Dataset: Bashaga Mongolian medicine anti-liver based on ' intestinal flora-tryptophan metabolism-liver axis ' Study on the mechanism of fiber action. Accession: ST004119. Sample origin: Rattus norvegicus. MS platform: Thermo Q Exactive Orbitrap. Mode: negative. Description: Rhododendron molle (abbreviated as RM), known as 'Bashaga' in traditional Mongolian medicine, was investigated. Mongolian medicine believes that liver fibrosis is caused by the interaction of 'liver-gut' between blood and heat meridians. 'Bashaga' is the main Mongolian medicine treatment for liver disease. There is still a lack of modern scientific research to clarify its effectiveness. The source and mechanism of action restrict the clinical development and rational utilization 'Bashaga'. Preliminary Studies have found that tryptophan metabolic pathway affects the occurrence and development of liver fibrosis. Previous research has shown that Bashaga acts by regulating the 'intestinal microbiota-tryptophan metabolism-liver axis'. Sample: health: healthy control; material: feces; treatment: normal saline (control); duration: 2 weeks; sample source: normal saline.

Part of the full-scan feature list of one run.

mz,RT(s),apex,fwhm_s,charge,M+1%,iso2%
331.1916,303,1.9e5,9,-,-,-
211.9208,303,6.7e4,33,-,-,-
314.8177,303,6.0e4,20,-,-,-
385.2597,303,5.2e4,20,-,-,-
241.8859,303,4.9e4,33,-,-,-
383.1529,303,3.8e4,13,-,-,-
123.0076,303,3.5e4,41,-,-,-
234.8556,303,2.8e4,31,-,-,-
503.2323,305,2.4e5,9,-,-,-
457.2962,305,1.2e5,22,1,37,-
638.3309,305,1.2e5,30,1,35,-
401.2002,305,8.5e4,11,-,-,-
715.3379,305,4.2e4,11,-,-,-
262.8583,305,4.0e4,37,-,-,-
226.9087,305,3.1e4,17,-,-,-
328.0524,305,3.0e4,13,-,-,-
483.2958,305,2.8e4,24,-,-,-
465.3223,308,2.5e5,15,-,-,-
377.2334,308,1.4e5,19,-,-,-
349.2022,308,1.2e5,13,-,-,-
293.6301,308,1.1e5,15,-,-,-
347.2227,308,1.0e5,7,-,-,-
423.2061,308,7.2e4,17,-,-,-
277.1424,308,4.5e4,11,-,-,-
138.9058,308,3.9e4,39,-,-,-
383.2079,308,3.7e4,15,-,-,-
353.1971,308,3.5e4,35,-,-,-
325.8541,308,3.4e4,31,-,-,-
164.9263,308,3.1e4,24,-,-,-
254.7748,308,3.0e4,20,-,-,-
485.2914,310,2.2e5,17,1,40,-
225.9262,310,1.9e5,48,-,-,-
259.1915,310,1.6e5,11,-,-,-
226.8009,310,1.5e5,76,-,-,-
445.2959,310,1.2e5,35,-,-,-
553.2846,310,1.1e5,15,-,-,-
555.3537,310,9.8e4,24,-,-,-
280.6264,310,7.5e4,41,-,-,-
565.2838,310,6.4e4,17,-,-,-
717.1254,310,6.3e4,19,-,-,-
197.9097,310,5.8e4,48,-,-,-
319.1548,310,4.9e4,7,-,-,-
337.8766,310,4.7e4,37,-,-,-
258.9159,310,4.6e4,41,-,-,-
353.8486,310,4.3e4,20,-,-,-
182.8958,310,3.7e4,24,-,-,-
431.2802,310,3.6e4,44,-,-,-
342.8441,310,3.6e4,24,-,-,-
661.2750,310,3.4e4,28,-,-,-
596.3233,312,4.6e5,22,1,42,8
410.2314,312,4.1e5,15,-,-,-
249.1130,312,3.3e5,9,-,-,-
483.2729,312,3.2e5,26,-,-,-
311.1864,312,1.5e5,9,-,-,-
495.2967,312,1.3e5,9,-,-,-
811.4850,312,1.3e5,13,-,-,-
719.4133,312,1.3e5,15,1,47,-
324.8461,312,1.1e5,37,-,-,-
481.2932,312,7.2e4,9,-,-,-
379.2491,312,6.1e4,26,-,-,-
523.2736,312,4.7e4,24,-,-,-
399.2752,312,4.0e4,13,-,-,-
495.3329,314,2.9e5,17,1,39,-
475.3440,314,1.1e5,15,-,-,-
335.2230,314,1.1e5,11,-,-,-
526.3205,314,1.0e5,9,-,-,-
335.1866,314,7.4e4,9,-,-,-
700.1357,314,5.2e4,13,-,-,-
494.3576,314,4.1e4,28,-,-,-
639.1835,314,3.2e4,15,-,-,-
231.8944,314,2.6e4,24,-,-,-
128.0090,316,3.6e5,91,-,-,-
126.9039,316,2.8e5,78,-,-,-
535.2204,316,2.1e5,13,-,-,-
521.2426,316,1.7e5,13,-,-,-
139.8717,316,1.5e5,54,-,-,-
951.4885,316,1.5e5,6,-,-,-
535.3642,316,1.3e5,15,-,-,-
421.1902,316,1.1e5,9,-,-,-
237.1857,316,9.8e4,13,-,-,-
552.2035,316,9.6e4,13,-,-,-
551.3046,316,9.4e4,13,-,-,-
572.3435,316,8.8e4,9,-,-,-
126.8798,316,8.6e4,9,-,-,-
683.1456,316,7.4e4,15,-,-,-
391.2130,316,7.3e4,26,-,-,-
252.7776,316,6.7e4,22,-,-,-
655.4421,316,6.3e4,26,-,-,-
128.8768,316,6.0e4,22,-,-,-
457.2813,316,6.0e4,46,-,-,-
119.9457,316,5.8e4,9,-,-,-
556.3520,316,5.6e4,22,-,-,-
283.1916,316,5.6e4,15,-,-,-
409.1726,316,5.5e4,9,-,-,-
525.2867,316,5.2e4,19,-,-,-
520.3360,316,2.8e4,26,-,-,-
926.4839,318,4.6e5,6,1,62,-
191.8543,318,4.2e5,28,-,-,-
461.2911,318,3.9e5,11,1,32,-
381.1718,318,3.8e5,11,1,19,-
